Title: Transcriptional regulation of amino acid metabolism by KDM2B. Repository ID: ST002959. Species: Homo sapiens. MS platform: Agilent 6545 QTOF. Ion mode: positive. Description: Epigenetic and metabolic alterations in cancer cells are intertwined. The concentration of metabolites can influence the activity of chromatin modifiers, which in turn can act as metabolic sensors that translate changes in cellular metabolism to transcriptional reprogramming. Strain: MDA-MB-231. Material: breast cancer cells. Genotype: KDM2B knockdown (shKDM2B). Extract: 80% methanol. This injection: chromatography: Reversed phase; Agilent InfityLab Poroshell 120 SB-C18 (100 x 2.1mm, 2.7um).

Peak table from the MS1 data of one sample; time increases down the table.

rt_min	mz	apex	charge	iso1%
16.97	502.2920	2.5e5	1	36
16.97	315.2517	2.0e5	-	-
16.97	183.1013	1.7e5	-	-
16.97	343.2834	1.7e5	-	-
16.98	311.2935	6.0e5	-	-
16.98	366.3206	4.9e5	1	22
16.98	328.3211	4.0e5	-	-
16.98	330.2997	2.5e5	-	-
16.98	458.3261	2.0e5	1	38
16.98	349.2948	1.7e5	-	-
17.00	228.1950	1.4e6	-	-
17.00	586.3978	2.7e5	-	-
17.00	374.2901	1.5e5	-	-
17.00	226.9512	1.3e5	-	-
17.01	116.1435	8.5e5	-	-
17.01	199.1801	8.3e5	-	-
17.01	369.3833	7.1e5	-	-
17.01	281.2579	6.9e5	1	26
17.01	425.4087	6.6e5	1	31
17.01	636.5917	6.5e5	1	44
17.01	332.3308	5.5e5	-	-
17.01	130.1589	4.8e5	-	-
17.01	430.4062	2.3e5	-	-
17.01	385.2026	2.1e5	-	-
17.01	185.1644	2.1e5	-	-
17.01	420.1530	1.8e5	-	-
17.01	544.3401	1.5e5	-	-
17.01	371.3692	1.4e5	-	-
17.02	253.2157	1.2e6	1	21
17.02	410.3466	7.3e5	-	-
17.02	438.2658	7.3e5	1	35
17.02	370.2941	4.3e5	-	-
17.02	293.2081	4.1e5	-	-
17.02	324.2524	3.3e5	-	-
17.02	265.2520	3.2e5	-	-
17.02	397.4143	2.5e5	-	-
17.02	319.3028	2.4e5	-	-
17.02	398.3733	2.2e5	-	-
17.02	323.2554	2.2e5	-	-
17.02	111.0805	1.9e5	-	-
17.02	382.3306	1.4e5	-	-
17.03	272.2581	5.1e5	-	-
17.03	298.2735	4.1e5	-	-
17.03	139.1115	1.4e5	-	-
17.04	454.3732	6.6e5	1	27
17.05	321.3144	4.1e5	-	-
17.05	438.4115	1.9e5	-	-
17.06	498.3987	6.1e5	1	29
17.08	436.2600	1.3e6	1	23
17.08	380.1982	1.2e6	-	-
17.08	700.5066	6.8e5	1	55
17.08	414.3210	3.6e5	1	26
17.08	450.2765	3.3e5	-	-
17.08	283.0728	2.8e5	-	-
17.08	127.1117	2.3e5	-	-
17.08	385.1525	1.8e5	-	-
17.08	346.3305	1.7e5	-	-
17.09	422.2886	1.3e6	1	29
17.09	542.4262	6.1e5	1	29
17.09	405.2637	5.7e5	1	27
17.09	334.2944	3.6e5	-	-
17.09	459.2392	3.1e5	-	-
17.10	318.2997	1.3e6	-	-
17.10	586.4515	8.2e5	1	31
17.10	647.6446	4.1e5	1	47
17.10	368.3150	4.1e5	-	-
17.10	301.2731	2.4e5	-	-
17.11	267.2677	5.0e5	-	-
17.11	407.2792	4.6e5	-	-
17.11	458.3469	3.9e5	1	27
17.11	404.3731	3.6e5	-	-
17.11	424.3048	2.0e5	-	-
17.11	372.2405	1.8e5	-	-
17.12	381.2974	1.0e6	1	25
17.12	630.4776	6.3e5	1	31
17.12	502.3731	3.5e5	1	30
17.12	402.3373	2.4e5	1	24
17.12	315.2518	2.2e5	-	-
17.12	327.3363	1.8e5	-	-
17.13	341.3043	1.0e6	1	25
17.13	674.5034	3.2e5	1	34
17.15	295.2737	4.3e5	-	-
17.17	326.3045	5.2e5	-	-
17.17	546.3993	4.2e5	1	45
17.17	157.1332	3.8e5	-	-
17.17	358.3305	1.9e5	-	-
17.17	386.3614	1.5e5	-	-
17.18	502.3157	6.5e5	1	31
17.18	590.4250	4.2e5	1	33
17.18	114.0663	2.2e5	-	-
17.18	533.4422	1.9e5	-	-
17.18	530.3477	1.7e5	-	-
17.18	348.3101	1.7e5	-	-
17.18	450.3570	1.6e5	-	-
17.18	485.2900	1.4e5	-	-
17.18	210.0063	1.4e5	-	-
17.19	320.2788	7.1e5	-	-
17.19	303.2518	6.9e5	-	-
17.19	634.4524	3.6e5	1	36
17.19	678.4789	2.9e5	1	42
